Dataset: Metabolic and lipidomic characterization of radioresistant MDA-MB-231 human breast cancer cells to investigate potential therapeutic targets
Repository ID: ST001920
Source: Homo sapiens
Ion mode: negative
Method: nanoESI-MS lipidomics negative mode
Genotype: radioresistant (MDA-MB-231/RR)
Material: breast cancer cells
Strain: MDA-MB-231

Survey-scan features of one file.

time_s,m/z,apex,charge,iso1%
83,818.4,4.6e3,1,60
83,579.9,4.2e3,-,-
83,597.3,4.3e3,-,-
83,805.4,3.9e3,-,-
83,582.5,6.9e3,-,-
83,539.2,6.7e3,-,-
83,576.5,3.8e3,-,-
83,569.3,3.4e3,-,-
83,774.5,3.2e3,-,-
83,558.7,6.8e3,-,-
83,592.3,5.2e3,-,-
83,594.9,4.8e3,-,-
83,589.1,3.6e3,-,-
83,820.4,2.8e3,-,-
83,606.9,6.8e3,-,-
83,509.1,4.9e3,-,-
83,1040.5,4.1e3,-,-
83,579.2,3.6e3,-,-
83,762.2,3.4e3,1,46
83,636.1,3.1e3,-,-
83,510.3,2.8e3,-,-
83,584.0,6.3e3,-,-
83,577.8,5.7e3,-,-
83,567.0,5.0e3,-,-
83,887.7,4.6e3,-,-
83,617.1,4.5e3,-,-
83,863.6,4.0e3,-,-
83,804.5,2.8e3,-,-
84,789.4,7.1e3,-,-
84,538.2,5.5e3,-,-
84,591.7,3.5e3,-,-
84,835.3,2.9e3,-,-
84,719.6,5.0e3,1,42
84,511.3,4.3e3,-,-
84,593.4,3.9e3,-,-
84,540.1,3.7e3,-,-
84,568.1,6.6e3,-,-
84,552.3,3.6e3,-,-
84,836.3,3.2e3,-,-
84,757.5,2.9e3,-,-
84,628.3,2.9e3,-,-
84,596.2,7.1e3,-,-
84,758.1,5.2e3,-,-
84,790.4,4.7e3,-,-
84,750.6,3.4e3,-,-
84,549.6,3.4e3,-,-
84,863.9,3.2e3,1,68
84,1062.2,3.0e3,-,-
84,622.2,2.9e3,-,-
84,626.3,2.8e3,-,-
84,611.1,7.1e3,-,-
84,582.3,6.3e3,-,-
84,590.3,4.7e3,-,-
84,551.1,4.1e3,-,-
84,632.4,3.9e3,-,-
84,886.7,3.6e3,-,-
84,600.2,3.6e3,-,-
84,750.6,3.3e3,-,-
84,748.6,5.8e3,1,56
84,759.3,4.5e3,-,-
84,666.2,4.3e3,-,-
84,557.4,4.1e3,-,-
84,630.2,3.3e3,-,-
84,581.7,2.9e3,-,-
85,747.5,6.6e3,-,-
85,539.0,6.4e3,-,-
85,560.5,5.7e3,-,-
85,559.9,4.8e3,-,-
85,612.2,6.5e3,-,-
85,583.6,5.7e3,-,-
85,576.1,5.2e3,-,-
85,598.2,3.8e3,-,-
85,551.1,3.8e3,-,-
85,1061.5,3.6e3,-,-
85,764.6,3.5e3,-,-
85,834.9,3.2e3,-,-
85,508.6,3.2e3,-,-
85,556.8,4.4e3,-,-
85,595.6,3.0e3,-,-
85,613.2,4.6e3,-,-
85,606.4,4.3e3,-,-
85,1066.7,3.6e3,-,-
85,601.1,3.1e3,-,-
85,748.5,4.3e3,-,-
85,556.4,3.6e3,-,-
85,760.6,6.7e3,-,-
85,623.9,3.1e3,-,-
85,538.6,5.3e3,-,-
85,761.5,5.2e3,-,-
85,718.7,3.6e3,-,-
86,806.5,3.9e3,-,-
86,630.4,3.7e3,-,-
86,761.7,3.2e3,-,-
86,512.2,3.1e3,-,-
86,533.2,2.9e3,-,-
86,606.3,3.8e3,-,-
86,808.4,5.4e3,-,-
86,887.6,4.7e3,1,50
86,551.9,3.6e3,-,-
86,510.7,3.4e3,-,-
86,560.5,5.2e3,-,-
86,557.2,4.7e3,-,-
86,534.1,3.8e3,-,-
86,557.8,2.9e3,-,-
86,638.2,2.8e3,-,-
86,534.6,6.9e3,-,-
86,579.3,4.8e3,-,-
86,790.4,4.7e3,-,-
86,784.9,5.1e3,-,-
86,550.1,5.0e3,-,-
86,592.4,4.9e3,-,-
86,617.0,4.0e3,-,-
86,615.4,3.7e3,-,-
86,639.9,3.3e3,-,-
86,758.8,3.0e3,-,-
86,616.2,6.0e3,-,-
86,886.6,5.2e3,-,-
86,599.9,4.3e3,-,-
86,809.5,3.9e3,-,-
86,606.0,3.1e3,-,-
86,626.4,2.9e3,-,-
86,559.2,7.0e3,-,-
86,590.1,4.9e3,-,-
86,818.5,4.5e3,-,-
86,836.7,3.4e3,-,-
87,666.2,5.1e3,-,-
87,577.4,4.2e3,-,-
87,617.2,4.0e3,-,-
87,820.5,3.3e3,1,51
87,552.1,3.1e3,-,-
87,722.5,2.8e3,-,-
87,718.6,5.8e3,1,55
87,1064.5,4.2e3,-,-
87,762.2,3.8e3,-,-
87,836.5,3.1e3,-,-
87,538.2,5.3e3,-,-
87,758.1,4.2e3,-,-
87,719.6,3.6e3,-,-
87,599.3,3.5e3,-,-
87,721.5,3.1e3,-,-
87,594.9,5.1e3,-,-
87,614.1,4.5e3,-,-
87,597.9,4.0e3,-,-
87,1041.6,3.3e3,-,-
87,632.2,3.4e3,-,-
87,600.1,3.3e3,-,-
87,817.3,2.8e3,-,-
87,535.9,6.5e3,-,-
87,748.6,4.4e3,1,61
87,579.1,4.2e3,-,-
87,558.1,4.1e3,-,-
87,534.1,3.9e3,-,-
87,568.2,5.9e3,-,-
87,580.1,5.1e3,-,-
87,630.9,4.0e3,-,-
87,596.9,3.7e3,-,-
87,810.0,3.4e3,-,-
87,819.5,3.2e3,1,75
87,590.0,4.6e3,-,-
87,508.6,3.3e3,-,-
87,616.8,3.2e3,-,-
88,596.4,7.0e3,-,-
88,511.1,5.2e3,-,-
88,886.6,4.8e3,-,-
88,606.2,3.8e3,-,-
88,863.7,3.2e3,-,-
88,583.1,6.7e3,-,-
88,557.0,5.0e3,-,-
88,789.5,4.8e3,-,-
88,598.4,3.7e3,-,-
88,759.1,3.7e3,-,-
88,762.4,2.9e3,1,76
88,552.7,2.9e3,-,-
88,581.6,2.9e3,-,-
88,887.7,4.4e3,-,-
88,549.8,4.4e3,-,-
88,1067.3,3.1e3,-,-
88,747.5,6.1e3,-,-
88,611.5,5.9e3,-,-
88,595.1,5.8e3,-,-
88,511.3,4.9e3,-,-
88,722.6,2.8e3,-,-
88,593.7,6.7e3,-,-
88,550.1,4.7e3,-,-
88,630.1,3.8e3,-,-
88,808.2,6.0e3,-,-
88,819.5,4.0e3,-,-
88,626.1,3.4e3,-,-
89,582.2,6.0e3,-,-
89,581.0,3.6e3,-,-
89,556.4,3.3e3,-,-
89,835.6,3.6e3,-,-
89,775.6,2.9e3,-,-
89,568.2,6.6e3,-,-
89,886.6,4.2e3,-,-
89,835.8,3.4e3,-,-
89,549.3,3.0e3,-,-
89,1065.0,2.9e3,-,-
89,612.9,5.6e3,-,-
89,588.0,5.0e3,-,-
89,718.5,4.9e3,-,-
89,789.7,4.6e3,-,-
89,593.2,3.9e3,-,-
89,634.9,3.0e3,-,-
89,509.9,2.8e3,-,-
89,1088.2,2.8e3,-,-
89,567.8,4.3e3,-,-
89,559.7,4.3e3,-,-
89,600.9,2.8e3,-,-
89,539.4,5.3e3,-,-
89,575.6,3.0e3,-,-
89,807.5,6.7e3,-,-
89,719.6,3.4e3,-,-
89,569.1,3.0e3,-,-
89,533.2,2.9e3,-,-
90,559.0,7.1e3,-,-
90,535.8,6.0e3,-,-
90,789.5,4.9e3,-,-
90,624.0,3.5e3,-,-
90,1066.3,3.5e3,-,-
90,834.5,3.4e3,-,-
90,831.3,3.0e3,-,-
90,1040.2,3.1e3,-,-
90,582.6,7.0e3,-,-
90,617.0,3.7e3,-,-
90,1068.3,3.3e3,1,54
90,776.5,3.0e3,1,51
90,580.3,5.1e3,-,-
90,509.1,4.9e3,-,-
90,538.5,4.5e3,-,-
90,863.6,4.0e3,-,-
90,578.9,3.9e3,-,-
90,618.2,3.4e3,-,-
90,617.9,3.1e3,-,-
90,634.0,3.0e3,-,-
90,551.1,3.5e3,-,-
90,775.5,2.9e3,-,-
90,789.3,5.7e3,1,70
90,597.9,4.0e3,-,-
90,597.2,3.9e3,-,-
90,719.6,3.9e3,1,49
90,592.8,3.5e3,-,-
90,806.4,2.9e3,-,-
90,608.7,6.5e3,-,-
90,818.4,4.9e3,-,-
90,595.5,4.9e3,-,-
90,887.6,4.2e3,-,-
90,589.0,3.9e3,-,-
90,580.9,3.7e3,-,-
90,721.7,2.9e3,-,-
90,539.0,6.8e3,-,-
90,567.1,5.6e3,-,-
90,766.7,2.9e3,1,60
91,540.1,3.9e3,1,43
91,614.7,3.7e3,-,-
91,806.6,3.5e3,-,-
91,615.1,3.5e3,-,-
91,599.6,3.2e3,-,-
91,581.7,3.1e3,-,-
91,568.2,6.4e3,-,-
91,557.0,4.6e3,-,-
91,588.9,4.0e3,-,-
91,580.9,3.9e3,-,-
91,861.6,3.3e3,-,-
91,596.2,7.1e3,-,-
91,509.4,4.7e3,-,-
91,819.6,3.6e3,-,-
91,510.6,3.6e3,-,-
91,593.6,4.8e3,-,-
91,810.5,3.0e3,-,-
91,749.6,2.9e3,-,-
91,635.2,2.8e3,-,-
91,511.1,5.4e3,-,-
91,590.1,5.2e3,-,-
91,558.0,3.9e3,-,-
91,539.7,3.8e3,-,-
91,805.3,3.0e3,-,-
91,774.6,3.0e3,-,-
91,580.0,5.0e3,-,-
91,888.8,3.2e3,-,-
91,605.0,2.8e3,-,-
91,1069.4,2.8e3,-,-
91,748.6,4.3e3,-,-
91,1067.4,3.7e3,-,-
91,591.2,3.4e3,-,-
91,1066.0,3.3e3,-,-
91,626.2,3.0e3,-,-
91,549.0,2.9e3,-,-
91,642.1,3.0e3,-,-
92,615.7,5.7e3,-,-
92,863.6,3.8e3,-,-
92,510.8,3.5e3,-,-
92,634.2,3.1e3,-,-
92,618.2,3.1e3,-,-
92,533.4,3.1e3,-,-
92,776.6,2.8e3,-,-
92,718.6,6.0e3,-,-
92,597.0,3.4e3,-,-
92,836.4,3.0e3,-,-
92,579.0,4.0e3,-,-
92,1065.8,3.1e3,-,-
92,666.4,2.9e3,-,-
92,609.7,5.5e3,-,-
92,576.2,4.9e3,-,-
92,721.6,3.0e3,-,-
92,614.0,5.4e3,-,-
92,560.3,4.4e3,-,-
92,613.3,4.3e3,-,-
92,630.3,3.5e3,-,-
92,567.0,6.2e3,-,-
92,538.0,5.8e3,-,-
92,593.3,3.7e3,-,-
92,597.9,3.7e3,-,-
92,833.6,3.2e3,-,-
92,592.8,3.0e3,-,-
92,539.3,6.0e3,1,56
92,790.3,5.5e3,1,52
92,576.0,5.2e3,-,-
92,595.6,4.8e3,-,-
92,758.3,3.8e3,-,-
92,575.7,3.1e3,-,-
92,667.1,3.0e3,-,-
92,836.2,2.8e3,-,-
93,510.9,4.6e3,-,-
93,632.1,4.2e3,-,-
93,1039.4,3.2e3,-,-
93,1042.3,3.1e3,1,74
93,551.1,4.2e3,-,-
93,831.6,3.0e3,-,-
93,605.9,3.0e3,-,-
93,807.6,7.1e3,-,-
93,583.4,6.2e3,-,-
93,592.2,6.1e3,-,-
93,595.1,6.0e3,-,-
93,600.0,4.8e3,-,-
93,887.6,3.9e3,-,-
93,750.5,3.4e3,-,-
93,609.2,7.0e3,-,-
93,666.2,4.5e3,1,63
93,606.3,4.3e3,-,-
93,718.8,3.3e3,-,-
93,612.1,6.9e3,-,-
93,536.0,6.5e3,-,-
93,567.9,4.6e3,-,-
93,863.6,3.5e3,-,-
93,631.9,4.2e3,-,-
93,616.5,4.2e3,-,-
93,577.1,3.7e3,-,-
93,641.2,3.0e3,-,-
93,538.3,4.6e3,-,-
93,558.5,4.4e3,-,-
93,556.5,3.4e3,-,-
94,784.7,2.8e3,-,-
94,512.1,3.0e3,-,-
94,766.5,2.8e3,-,-
94,606.9,5.7e3,-,-
94,595.1,5.5e3,-,-
94,550.2,4.4e3,-,-
94,581.9,3.6e3,-,-
94,510.6,3.6e3,-,-
94,540.1,3.6e3,-,-
94,509.1,4.5e3,-,-
94,590.5,4.0e3,-,-
94,598.3,3.5e3,-,-
94,579.7,3.2e3,-,-
94,789.3,6.4e3,-,-
94,560.0,5.2e3,-,-
94,748.6,4.8e3,-,-
94,591.2,3.9e3,-,-
94,626.3,3.6e3,-,-
94,1064.9,3.6e3,-,-
94,550.8,2.9e3,-,-
94,750.5,2.8e3,-,-
94,615.4,5.1e3,-,-
94,508.7,4.0e3,-,-
94,589.2,3.4e3,-,-
94,722.4,2.9e3,-,-
94,638.3,2.9e3,-,-
94,597.4,3.6e3,-,-
94,567.2,5.6e3,-,-
94,566.7,4.2e3,-,-
94,539.8,3.2e3,-,-
94,533.2,2.9e3,-,-
95,789.7,4.3e3,-,-
95,569.2,3.3e3,-,-
95,617.0,4.2e3,-,-
95,534.2,3.1e3,-,-
95,569.1,3.0e3,-,-
95,639.9,2.9e3,-,-
95,534.3,4.7e3,-,-
95,808.6,4.5e3,-,-
95,819.4,3.0e3,-,-
95,578.1,6.7e3,1,60
95,606.3,3.9e3,-,-
95,509.4,3.3e3,-,-
95,600.2,4.4e3,-,-
95,576.2,4.3e3,-,-
95,556.4,3.1e3,-,-
95,611.5,5.7e3,-,-
95,749.6,3.0e3,-,-
